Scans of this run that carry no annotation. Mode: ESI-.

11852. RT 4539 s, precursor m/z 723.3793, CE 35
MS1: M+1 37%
# m/z | Relative
397.1898 | 1057
415.3030 | 359
677.2425 | 10000

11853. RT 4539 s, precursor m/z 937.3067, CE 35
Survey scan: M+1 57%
# m/z | Relative
461.2977 | 829
505.1284 | 969
609.3098 | 961
625.3399 | 10000
635.3549 | 1261
679.1895 | 4221
771.2992 | 864
773.2534 | 6870
799.4025 | 1858
817.2098 | 9189

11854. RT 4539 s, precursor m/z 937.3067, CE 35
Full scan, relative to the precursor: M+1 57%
# m/z | Relative
625.2803 | 10000
626.3642 | 3406
635.2911 | 1460
679.2749 | 4243
680.3610 | 1479
773.3196 | 6333
774.4208 | 3110
799.2386 | 2137
817.2250 | 9385
818.3082 | 3564

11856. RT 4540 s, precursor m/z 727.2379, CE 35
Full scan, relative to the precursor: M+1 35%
# m/z | Relative
353.1205 | 984
371.2319 | 905
395.2067 | 1841
501.1845 | 7441
515.2855 | 1519
519.2706 | 2242
533.2068 | 1121
537.2998 | 854
551.2228 | 10000
683.1974 | 790

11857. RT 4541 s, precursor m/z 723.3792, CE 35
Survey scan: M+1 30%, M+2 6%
# m/z | Relative
397.2309 | 1170
415.2031 | 250
677.2377 | 10000

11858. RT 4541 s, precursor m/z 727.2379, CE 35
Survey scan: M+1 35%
# m/z | Relative
371.1718 | 1503
395.1635 | 1989
501.1821 | 10000
502.2975 | 2278
519.2617 | 2678
533.2637 | 1312
537.3565 | 1437
551.2269 | 9404
552.1941 | 2379
709.2357 | 1528

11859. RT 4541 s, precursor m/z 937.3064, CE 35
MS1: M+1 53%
# m/z | Relative
367.1870 | 854
461.3240 | 1128
505.1463 | 988
609.3442 | 1021
625.2485 | 10000
635.2250 | 1548
679.3181 | 4216
773.2795 | 6992
799.3643 | 1892
817.1748 | 8530

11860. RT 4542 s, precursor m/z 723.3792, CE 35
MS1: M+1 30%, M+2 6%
# m/z | Relative
397.2134 | 475
398.3290 | 337
561.3966 | 252
677.2676 | 10000
678.3287 | 6851
704.6797 | 339
705.7427 | 259

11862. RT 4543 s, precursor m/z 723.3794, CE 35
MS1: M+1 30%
# m/z | Relative
397.2222 | 999
677.2446 | 10000

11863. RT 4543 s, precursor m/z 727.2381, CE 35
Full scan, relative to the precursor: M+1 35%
# m/z | Relative
353.2372 | 1256
395.2338 | 2086
501.3037 | 8892
515.3124 | 1362
519.3934 | 1409
533.3055 | 1342
537.2206 | 1428
551.3239 | 10000
680.3351 | 1556
683.3367 | 1348

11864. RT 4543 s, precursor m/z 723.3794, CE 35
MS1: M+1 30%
# m/z | Relative
397.2780 | 963
677.2457 | 10000
678.2833 | 2428

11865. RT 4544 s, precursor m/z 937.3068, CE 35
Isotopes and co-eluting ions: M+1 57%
# m/z | Relative
367.1562 | 828
461.2189 | 923
609.2885 | 961
625.2307 | 10000
635.3878 | 1377
653.2336 | 788
679.2194 | 4023
773.2662 | 6719
799.2940 | 2039
817.2215 | 8330

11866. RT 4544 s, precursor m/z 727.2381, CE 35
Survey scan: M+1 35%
# m/z | Relative
395.1645 | 1525
501.2372 | 10000
502.2576 | 2461
519.2336 | 2483
533.3223 | 1683
537.3118 | 1199
551.2021 | 9038
552.3488 | 2423
683.2790 | 1682
709.2671 | 1473

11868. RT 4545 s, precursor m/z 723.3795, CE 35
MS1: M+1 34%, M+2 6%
# m/z | Relative
397.2216 | 1055
415.1768 | 298
677.2195 | 10000

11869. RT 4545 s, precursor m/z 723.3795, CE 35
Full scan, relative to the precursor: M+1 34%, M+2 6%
# m/z | Relative
397.2374 | 583
677.2354 | 10000

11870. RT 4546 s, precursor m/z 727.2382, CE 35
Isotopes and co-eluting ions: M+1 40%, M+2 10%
# m/z | Relative
371.1504 | 1539
395.1384 | 1251
501.2660 | 8564
519.3181 | 2345
533.2510 | 1727
537.2453 | 1224
551.3048 | 10000
680.3126 | 7539
683.3405 | 1439
709.2344 | 911

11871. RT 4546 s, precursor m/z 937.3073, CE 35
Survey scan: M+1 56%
# m/z | Relative
461.2494 | 1246
609.2779 | 1002
624.4107 | 1506
625.3507 | 10000
635.1977 | 1923
679.2812 | 4575
771.2399 | 1006
773.4047 | 6919
799.2505 | 2252
817.2300 | 8486

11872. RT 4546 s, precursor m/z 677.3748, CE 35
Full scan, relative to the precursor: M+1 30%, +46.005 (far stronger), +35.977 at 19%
# m/z | Relative
235.1542 | 545
279.2557 | 383
287.1561 | 289
305.1159 | 522
397.2242 | 10000
415.2958 | 3064

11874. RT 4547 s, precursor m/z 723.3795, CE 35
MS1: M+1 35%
# m/z | Relative
397.2751 | 1002
677.2302 | 10000

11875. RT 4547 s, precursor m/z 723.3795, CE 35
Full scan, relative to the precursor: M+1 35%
# m/z | Relative
397.2342 | 593
677.2431 | 10000

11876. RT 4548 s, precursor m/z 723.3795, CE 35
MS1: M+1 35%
# m/z | Relative
313.2037 | 1586
341.2180 | 656
397.1994 | 801
399.2232 | 547
475.3010 | 916
503.4028 | 572
677.7183 | 2167
678.4182 | 6094
679.3557 | 10000
697.2742 | 4246

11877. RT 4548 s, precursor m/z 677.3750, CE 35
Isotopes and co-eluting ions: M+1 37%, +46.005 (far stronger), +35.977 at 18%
# m/z | Relative
235.0659 | 495
279.2763 | 334
287.2226 | 369
305.1794 | 608
397.1948 | 10000
415.1970 | 2947

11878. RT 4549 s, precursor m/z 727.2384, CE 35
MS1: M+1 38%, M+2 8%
# m/z | Relative
341.1237 | 1415
353.1672 | 1489
395.2320 | 1676
501.1996 | 8760
519.3408 | 2542
533.2357 | 1605
537.3120 | 1804
551.2408 | 10000
680.4195 | 8672
709.1933 | 1201

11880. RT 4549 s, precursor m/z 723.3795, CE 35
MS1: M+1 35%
# m/z | Relative
397.1475 | 1048
415.2807 | 232
677.2390 | 10000

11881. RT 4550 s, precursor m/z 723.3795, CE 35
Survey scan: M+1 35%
# m/z | Relative
397.2499 | 539
677.2326 | 10000

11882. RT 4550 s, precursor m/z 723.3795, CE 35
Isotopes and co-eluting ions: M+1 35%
# m/z | Relative
313.1204 | 1611
327.2524 | 876
371.2500 | 516
397.2541 | 581
399.2903 | 594
475.1188 | 1227
503.2256 | 994
678.3898 | 2256
679.2483 | 10000
697.2526 | 1733

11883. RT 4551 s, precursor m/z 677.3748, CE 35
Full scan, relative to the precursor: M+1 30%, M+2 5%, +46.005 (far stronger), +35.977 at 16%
# m/z | Relative
235.1227 | 585
279.3138 | 323
287.1355 | 343
305.1875 | 693
397.2361 | 10000
415.2708 | 3430

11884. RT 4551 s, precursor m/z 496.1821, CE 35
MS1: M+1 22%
# m/z | Relative
175.0295 | 10000
217.1248 | 309
234.9979 | 211
271.3358 | 448
329.2140 | 960
371.4438 | 238
373.0300 | 361
433.4889 | 331
457.1881 | 255

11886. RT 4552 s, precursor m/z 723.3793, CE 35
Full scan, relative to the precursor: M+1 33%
# m/z | Relative
397.2264 | 999
415.3149 | 266
677.2410 | 10000

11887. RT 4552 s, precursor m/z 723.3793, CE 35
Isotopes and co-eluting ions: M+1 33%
# m/z | Relative
397.1951 | 484
677.2300 | 10000

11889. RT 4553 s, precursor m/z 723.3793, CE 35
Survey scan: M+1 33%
# m/z | Relative
311.8763 | 904
313.1636 | 1440
325.2933 | 865
341.2075 | 972
370.9915 | 1680
677.5859 | 1478
678.7239 | 2335
679.3928 | 10000
680.8731 | 1111
697.1595 | 4268

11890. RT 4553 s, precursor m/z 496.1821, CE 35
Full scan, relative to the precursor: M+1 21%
# m/z | Relative
163.0175 | 240
175.0677 | 10000
202.8466 | 266
289.2170 | 231
329.1808 | 495
341.2218 | 302
373.2368 | 349
433.0865 | 530
458.3511 | 230
478.0820 | 252

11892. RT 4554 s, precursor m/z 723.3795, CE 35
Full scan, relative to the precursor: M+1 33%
# m/z | Relative
397.1799 | 846
677.3150 | 10000

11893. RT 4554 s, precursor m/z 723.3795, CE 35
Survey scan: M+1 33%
# m/z | Relative
397.2292 | 450
677.2239 | 10000

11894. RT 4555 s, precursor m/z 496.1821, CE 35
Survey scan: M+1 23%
# m/z | Relative
174.9989 | 10000
289.1615 | 1023
329.1337 | 403
361.3783 | 267
371.2455 | 253
373.0300 | 493
433.3938 | 586
457.4910 | 529
458.3932 | 320
474.0537 | 235

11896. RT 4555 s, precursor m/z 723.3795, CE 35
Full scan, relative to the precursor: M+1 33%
# m/z | Relative
313.2527 | 3716
325.3166 | 1700
341.1851 | 1059
385.2145 | 975
475.3401 | 1002
503.2919 | 3459
677.3291 | 1788
678.3455 | 9775
679.3150 | 10000
697.2812 | 9268

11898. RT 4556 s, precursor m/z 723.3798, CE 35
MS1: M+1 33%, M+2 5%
# m/z | Relative
397.2584 | 1063
677.2355 | 10000

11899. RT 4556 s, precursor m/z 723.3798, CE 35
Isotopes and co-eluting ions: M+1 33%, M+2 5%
# m/z | Relative
397.1267 | 552
677.2162 | 10000

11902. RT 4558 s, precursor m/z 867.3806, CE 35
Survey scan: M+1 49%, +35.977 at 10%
# m/z | Relative
315.2647 | 5781
433.2183 | 8496
475.2313 | 9707
497.6624 | 8057
523.2491 | 7393
605.5690 | 7061
705.0912 | 10000
767.5845 | 6304
801.5327 | 6230
821.6367 | 8677

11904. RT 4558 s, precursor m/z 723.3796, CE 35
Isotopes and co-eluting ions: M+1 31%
# m/z | Relative
397.1744 | 1185
677.2039 | 10000

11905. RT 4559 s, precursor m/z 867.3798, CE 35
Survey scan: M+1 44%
# m/z | Relative
333.2068 | 2910
341.3139 | 2179
405.3871 | 2815
433.2699 | 10000
591.3061 | 3574
595.1690 | 2820
749.6296 | 1862
822.9799 | 4524
834.0914 | 2444
849.0414 | 6562

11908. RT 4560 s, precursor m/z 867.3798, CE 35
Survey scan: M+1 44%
# m/z | Relative
288.1177 | 10000
373.2137 | 6123
433.3582 | 9878
514.3522 | 7666
714.5552 | 6138
743.7302 | 6348
750.4193 | 8784
768.5809 | 6978
793.5313 | 7266
805.3013 | 5947

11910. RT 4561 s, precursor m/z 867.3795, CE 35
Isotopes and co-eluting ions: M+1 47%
# m/z | Relative
268.0418 | 7656
329.1928 | 10000
433.2530 | 9238
490.8060 | 6582
561.5093 | 7485
565.2993 | 7959
634.3115 | 6338
691.4920 | 7769
711.5446 | 8066
831.2701 | 7764

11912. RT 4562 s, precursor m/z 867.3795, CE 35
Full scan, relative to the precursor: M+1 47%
# m/z | Relative
357.2818 | 7378
370.6844 | 3538
432.6993 | 6235
433.3013 | 10000
491.0076 | 6328
608.6454 | 6470
692.2090 | 5176
789.0318 | 2961
849.4229 | 3167
850.3018 | 7939

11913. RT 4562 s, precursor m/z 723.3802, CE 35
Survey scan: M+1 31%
# m/z | Relative
397.1487 | 796
623.0676 | 215
677.3019 | 10000
703.7779 | 242

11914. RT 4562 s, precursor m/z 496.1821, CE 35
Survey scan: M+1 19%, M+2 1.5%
# m/z | Relative
174.9059 | 10000
289.0984 | 362
317.2492 | 213
329.2783 | 472
432.8560 | 235

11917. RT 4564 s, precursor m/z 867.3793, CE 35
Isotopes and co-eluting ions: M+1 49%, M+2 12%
# m/z | Relative
327.3062 | 1530
353.3215 | 1549
387.2139 | 1935
389.1436 | 2046
433.0855 | 10000
564.2358 | 1405
608.9269 | 1682
747.4153 | 1603
789.2001 | 2078
849.4645 | 3247

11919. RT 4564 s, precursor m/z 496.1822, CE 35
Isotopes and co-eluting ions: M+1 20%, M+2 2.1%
# m/z | Relative
174.9539 | 10000
205.1226 | 329
235.1599 | 204
289.1245 | 475
329.3489 | 483
372.8313 | 272

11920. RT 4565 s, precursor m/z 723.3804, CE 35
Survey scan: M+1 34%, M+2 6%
# m/z | Relative
397.3267 | 349
415.3179 | 392
547.2224 | 252
677.2785 | 10000
707.4525 | 388

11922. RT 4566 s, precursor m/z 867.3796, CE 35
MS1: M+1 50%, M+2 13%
# m/z | Relative
387.1916 | 2448
389.3562 | 2096
435.2085 | 2358
527.5045 | 2708
657.4582 | 2795
749.6119 | 6045
753.2354 | 2793
793.6984 | 2610
848.0924 | 3696
849.4608 | 10000

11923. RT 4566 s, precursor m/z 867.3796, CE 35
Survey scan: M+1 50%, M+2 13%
# m/z | Relative
329.1885 | 1420
372.6694 | 1095
387.2531 | 1616
433.0914 | 10000
608.9670 | 5776
691.5980 | 1350
749.7106 | 2939
750.5539 | 1088
849.1769 | 2484
849.8978 | 1660

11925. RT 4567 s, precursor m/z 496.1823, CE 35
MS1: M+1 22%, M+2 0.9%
# m/z | Relative
175.0428 | 10000
289.1735 | 340
329.2716 | 444
361.3220 | 242
371.1902 | 378
373.0814 | 247
433.0336 | 227

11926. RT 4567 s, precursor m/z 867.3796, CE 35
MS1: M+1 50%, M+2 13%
# m/z | Relative
282.1200 | 4778
359.4094 | 4817
485.5723 | 6973
580.4210 | 3489
615.3907 | 4507
622.8056 | 8496
749.3096 | 10000
825.1519 | 6289
847.3693 | 4299
850.7858 | 7061

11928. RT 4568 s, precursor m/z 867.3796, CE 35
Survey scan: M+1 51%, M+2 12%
# m/z | Relative
368.9665 | 6313
513.9222 | 5981
611.7508 | 7905
625.4001 | 5098
691.4898 | 9663
697.4293 | 5850
749.5811 | 5845
807.5105 | 10000
837.3968 | 6216
849.3532 | 8887

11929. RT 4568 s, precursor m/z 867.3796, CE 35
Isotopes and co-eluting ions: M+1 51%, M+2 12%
# m/z | Relative
341.3123 | 1581
353.1647 | 1470
387.4207 | 1378
389.2912 | 1456
433.1514 | 10000
609.1014 | 4199
788.9557 | 1447
823.3060 | 1488
848.7793 | 2927
850.5963 | 1919

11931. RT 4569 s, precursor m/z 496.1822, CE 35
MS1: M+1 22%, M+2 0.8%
# m/z | Relative
174.9908 | 10000
289.1887 | 634
329.1343 | 464
341.1878 | 439
353.1549 | 429
373.0363 | 376
389.2771 | 203
432.7138 | 392
433.3986 | 202

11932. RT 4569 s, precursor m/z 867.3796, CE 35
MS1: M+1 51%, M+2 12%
# m/z | Relative
259.0791 | 2080
435.1148 | 3379
596.0939 | 3552
652.0589 | 2520
697.7592 | 2847
705.5764 | 3516
731.3987 | 3782
751.2277 | 3389
775.5728 | 2079
825.5333 | 10000

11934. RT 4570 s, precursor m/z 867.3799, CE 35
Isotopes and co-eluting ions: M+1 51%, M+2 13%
# m/z | Relative
284.9322 | 3208
317.2336 | 5405
346.9890 | 2341
505.5551 | 3745
545.3647 | 2358
557.5998 | 2448
687.8931 | 2971
691.3264 | 2615
789.2766 | 4563
849.4772 | 10000

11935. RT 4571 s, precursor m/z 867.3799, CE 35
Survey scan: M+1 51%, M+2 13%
# m/z | Relative
329.1770 | 4246
341.2247 | 2502
433.1922 | 10000
537.4680 | 2573
608.7936 | 3228
691.2666 | 2695
751.9362 | 3987
790.4909 | 3479
807.2231 | 2866
850.3421 | 6685

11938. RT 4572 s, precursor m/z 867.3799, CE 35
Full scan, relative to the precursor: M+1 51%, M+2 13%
# m/z | Relative
318.2957 | 1970
466.7726 | 1925
484.9377 | 1326
541.5956 | 2391
576.5466 | 2507
609.1367 | 2258
705.3881 | 1663
807.2089 | 2269
825.2771 | 4138
851.0237 | 10000

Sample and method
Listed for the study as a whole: Petroselinum crispum, blank sample
Instrument: LTQ-FT (Thermo Fisher Scientific)
Sample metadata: organism: Petroselinum crispum; treatment: cultivation shelf grown; tissue: root
Study: LC-MS analysis of parsley
